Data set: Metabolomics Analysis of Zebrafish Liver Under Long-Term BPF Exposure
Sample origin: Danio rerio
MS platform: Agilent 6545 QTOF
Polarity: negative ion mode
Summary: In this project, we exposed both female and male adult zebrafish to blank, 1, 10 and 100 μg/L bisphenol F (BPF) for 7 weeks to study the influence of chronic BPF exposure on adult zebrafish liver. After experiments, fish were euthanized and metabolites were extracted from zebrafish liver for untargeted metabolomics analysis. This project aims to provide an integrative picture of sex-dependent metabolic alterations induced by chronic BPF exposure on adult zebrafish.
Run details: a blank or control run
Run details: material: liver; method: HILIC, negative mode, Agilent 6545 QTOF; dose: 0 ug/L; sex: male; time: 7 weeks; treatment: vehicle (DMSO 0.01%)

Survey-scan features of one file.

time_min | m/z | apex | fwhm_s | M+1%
0.99 | 332.2 | 1.1e3 | 6 | -
0.99 | 832.5 | 1.0e3 | 7 | 64
0.99 | 860.5 | 8.9e2 | 8 | 58
0.99 | 499.3 | 6.6e2 | 6 | -
0.99 | 905.5 | 6.1e2 | 6 | -
0.99 | 271.2 | 6.0e2 | 7 | -
0.99 | 820.5 | 5.9e2 | 8 | 54
0.99 | 360.2 | 5.6e2 | 11 | -
0.99 | 337.3 | 5.5e2 | 6 | -
0.99 | 87.0 | 5.2e2 | 34 | -
0.99 | 277.2 | 4.7e2 | 4 | -
1.01 | 429.4 | 2.6e4 | 5 | 25
1.01 | 883.5 | 2.4e4 | 6 | 40
1.01 | 885.6 | 1.8e4 | 6 | 37
1.01 | 279.2 | 1.7e4 | 7 | 16
1.01 | 881.5 | 7.0e3 | 6 | 38
1.01 | 454.2 | 3.9e3 | 5 | 25
1.01 | 378.2 | 3.4e3 | 6 | 16
1.01 | 697.3 | 3.1e3 | 5 | 33
1.01 | 695.6 | 2.2e3 | 3 | -
1.01 | 857.5 | 2.0e3 | 6 | 54
1.01 | 855.5 | 1.5e3 | 6 | 48
1.01 | 309.2 | 1.4e3 | 6 | -
1.01 | 723.6 | 1.3e3 | 6 | -
1.01 | 685.5 | 9.5e2 | 4 | -
1.01 | 277.2 | 8.7e2 | 7 | -
1.01 | 655.4 | 8.7e2 | 6 | -
1.01 | 395.2 | 7.3e2 | 6 | -
1.01 | 309.2 | 7.2e2 | 8 | -
1.01 | 269.1 | 6.5e2 | 6 | -
1.01 | 299.3 | 6.3e2 | 10 | -
1.01 | 879.5 | 6.2e2 | 6 | 70
1.01 | 440.2 | 5.1e2 | 5 | -
1.01 | 267.2 | 4.2e2 | 8 | -
1.01 | 424.2 | 4.2e2 | 5 | -
1.02 | 281.2 | 2.3e4 | 8 | 15
1.02 | 311.3 | 2.2e3 | 6 | 24
1.02 | 393.3 | 1.9e3 | 5 | -
1.02 | 253.2 | 1.4e3 | 8 | -
1.02 | 555.3 | 1.1e3 | 6 | -
1.02 | 641.6 | 6.5e2 | 5 | -
1.02 | 862.6 | 5.9e2 | 9 | -
1.02 | 314.1 | 5.2e2 | 5 | -
1.02 | 365.2 | 5.2e2 | 5 | -
1.02 | 513.3 | 5.0e2 | 6 | -
1.02 | 445.4 | 4.7e2 | 5 | -
1.04 | 255.2 | 1.6e6 | 6 | 15
1.04 | 283.3 | 1.2e6 | 7 | 17
1.04 | 762.5 | 4.7e4 | 6 | 35
1.04 | 403.3 | 4.4e4 | 5 | 16
1.04 | 293.2 | 2.8e4 | 7 | 14
1.04 | 329.3 | 2.1e4 | 6 | 16
1.04 | 357.3 | 1.9e4 | 7 | 15
1.04 | 790.5 | 1.7e4 | 6 | 40
1.04 | 374.2 | 1.4e4 | 7 | 20
1.04 | 788.5 | 9.6e3 | 5 | 34
1.04 | 687.6 | 8.8e3 | 5 | 36
1.04 | 659.5 | 5.2e3 | 5 | 35
1.04 | 786.5 | 4.6e3 | 7 | 46
1.04 | 715.6 | 3.0e3 | 6 | -
1.04 | 746.5 | 2.9e3 | 7 | 58
1.04 | 613.5 | 2.6e3 | 5 | 32
1.04 | 418.3 | 2.4e3 | 6 | -
1.04 | 585.5 | 2.2e3 | 5 | 34
1.04 | 816.6 | 2.1e3 | 8 | 53
1.04 | 269.2 | 2.1e3 | 6 | 17
1.04 | 401.3 | 1.6e3 | 7 | 25
1.04 | 336.3 | 1.5e3 | 5 | 26
1.04 | 738.5 | 1.4e3 | 7 | 40
1.04 | 241.2 | 1.3e3 | 7 | -
1.04 | 371.3 | 1.1e3 | 6 | -
1.04 | 814.5 | 6.1e2 | 6 | -
1.04 | 420.3 | 5.9e2 | 6 | -
1.04 | 772.5 | 5.9e2 | 9 | -
1.04 | 436.2 | 5.7e2 | 11 | -
1.04 | 760.5 | 5.4e2 | 6 | -
1.04 | 774.5 | 5.2e2 | 7 | -
1.04 | 389.3 | 4.4e2 | 9 | -
1.04 | 205.2 | 4.3e2 | 5 | -
1.06 | 375.3 | 4.4e4 | 6 | 14
1.06 | 227.2 | 2.2e4 | 7 | 11
1.06 | 515.3 | 1.3e4 | 7 | 24
1.06 | 938.6 | 5.0e3 | 8 | 53
1.06 | 960.6 | 3.2e3 | 7 | 48
1.06 | 390.3 | 3.2e3 | 6 | 20
1.06 | 736.5 | 2.8e3 | 7 | 43
1.06 | 920.6 | 1.3e3 | 7 | 52
1.06 | 297.2 | 1.1e3 | 7 | -
1.06 | 776.5 | 1.0e3 | 8 | -
1.06 | 373.3 | 9.7e2 | 7 | -
1.06 | 347.3 | 6.0e2 | 5 | -
1.07 | 866.6 | 2.2e5 | 7 | 44
1.07 | 892.6 | 2.3e4 | 7 | 40
1.07 | 850.6 | 1.2e4 | 7 | 38
1.07 | 890.6 | 1.1e4 | 7 | 45
1.07 | 852.6 | 6.2e3 | 7 | 39
1.07 | 912.5 | 3.2e3 | 7 | 48
1.07 | 880.6 | 3.1e3 | 7 | 51
1.07 | 199.2 | 2.8e3 | 6 | -
1.07 | 876.6 | 1.4e3 | 7 | 51
